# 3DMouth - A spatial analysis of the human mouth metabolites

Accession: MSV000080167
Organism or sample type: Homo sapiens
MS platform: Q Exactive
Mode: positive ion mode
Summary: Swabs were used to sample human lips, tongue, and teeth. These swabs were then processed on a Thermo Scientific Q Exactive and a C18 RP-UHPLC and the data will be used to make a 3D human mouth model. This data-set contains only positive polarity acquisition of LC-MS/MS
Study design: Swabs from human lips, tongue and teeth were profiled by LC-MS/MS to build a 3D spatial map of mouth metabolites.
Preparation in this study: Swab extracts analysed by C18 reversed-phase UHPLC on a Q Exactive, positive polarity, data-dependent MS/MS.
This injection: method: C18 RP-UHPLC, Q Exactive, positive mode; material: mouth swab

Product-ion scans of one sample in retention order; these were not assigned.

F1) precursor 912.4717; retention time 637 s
- m/z:299.066; ab:44
- m/z:225.046; ab:58
- m/z:147.102; ab:198
- m/z:147.049; ab:61
- m/z:133.086; ab:49
- m/z:104.079; ab:69
- m/z:103.076; ab:999
- m/z:95.017; ab:58
- m/z:91.059; ab:41
- m/z:89.060; ab:115

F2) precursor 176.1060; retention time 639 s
- m/z:176.106; ab:596
- m/z:161.082; ab:89
- m/z:136.086; ab:118
- m/z:135.079; ab:999
- m/z:134.071; ab:561
- m/z:108.068; ab:91
- m/z:95.061; ab:205
- m/z:94.053; ab:166
- m/z:93.045; ab:81
- m/z:82.053; ab:331

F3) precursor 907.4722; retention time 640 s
- m/z:299.066; ab:47
- m/z:225.047; ab:50
- m/z:147.102; ab:168
- m/z:147.049; ab:67
- m/z:133.088; ab:45
- m/z:104.080; ab:51
- m/z:103.076; ab:999
- m/z:95.016; ab:72
- m/z:91.059; ab:44
- m/z:89.060; ab:105

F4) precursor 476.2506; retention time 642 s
- m/z:434.219; ab:155
- m/z:433.207; ab:640
- m/z:389.189; ab:161
- m/z:217.110; ab:179
- m/z:173.081; ab:212
- m/z:156.075; ab:44
- m/z:155.070; ab:999
- m/z:111.045; ab:122
- m/z:85.077; ab:39
- m/z:83.051; ab:39

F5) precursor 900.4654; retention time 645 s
- m/z:299.066; ab:44
- m/z:225.043; ab:61
- m/z:147.102; ab:211
- m/z:147.049; ab:50
- m/z:133.088; ab:38
- m/z:104.080; ab:62
- m/z:103.076; ab:999
- m/z:95.016; ab:49
- m/z:91.058; ab:48
- m/z:89.060; ab:79

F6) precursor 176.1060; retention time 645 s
- m/z:176.106; ab:650
- m/z:161.082; ab:83
- m/z:136.085; ab:108
- m/z:135.079; ab:999
- m/z:134.071; ab:504
- m/z:108.069; ab:93
- m/z:95.061; ab:196
- m/z:94.053; ab:153
- m/z:93.045; ab:72
- m/z:82.053; ab:331

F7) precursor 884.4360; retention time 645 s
- m/z:451.256; ab:37
- m/z:299.067; ab:45
- m/z:225.046; ab:41
- m/z:147.102; ab:213
- m/z:147.049; ab:44
- m/z:133.088; ab:45
- m/z:104.080; ab:60
- m/z:103.076; ab:999
- m/z:95.017; ab:40
- m/z:89.060; ab:80

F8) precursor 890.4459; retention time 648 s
- m/z:890.457; ab:857
- m/z:864.657; ab:101
- m/z:863.839; ab:150
- m/z:857.681; ab:64
- m/z:857.435; ab:164
- m/z:226.954; ab:104
- m/z:147.102; ab:247
- m/z:103.076; ab:999
- m/z:90.978; ab:63
- m/z:89.061; ab:57

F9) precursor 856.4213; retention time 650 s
- m/z:833.759; ab:171
- m/z:824.410; ab:102
- m/z:823.918; ab:192
- m/z:329.245; ab:84
- m/z:243.944; ab:91
- m/z:226.951; ab:999
- m/z:158.964; ab:600
- m/z:147.103; ab:88
- m/z:103.076; ab:990
- m/z:90.978; ab:577

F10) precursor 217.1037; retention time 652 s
- m/z:175.098; ab:212
- m/z:173.081; ab:791
- m/z:155.070; ab:952
- m/z:129.055; ab:247
- m/z:111.044; ab:540
- m/z:110.072; ab:137
- m/z:90.977; ab:424
- m/z:83.050; ab:144
- m/z:82.945; ab:429
- m/z:80.948; ab:999

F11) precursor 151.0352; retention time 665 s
- m/z:146.030; ab:142
- m/z:128.019; ab:647
- m/z:115.964; ab:173
- m/z:111.079; ab:272
- m/z:107.960; ab:194
- m/z:105.004; ab:203
- m/z:100.025; ab:337
- m/z:100.015; ab:151
- m/z:97.010; ab:576
- m/z:88.005; ab:999

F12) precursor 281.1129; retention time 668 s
- m/z:259.894; ab:370
- m/z:241.884; ab:234
- m/z:237.087; ab:462
- m/z:236.878; ab:334
- m/z:231.900; ab:528
- m/z:219.076; ab:999
- m/z:193.097; ab:278
- m/z:107.072; ab:373
- m/z:89.060; ab:365
- m/z:84.960; ab:379
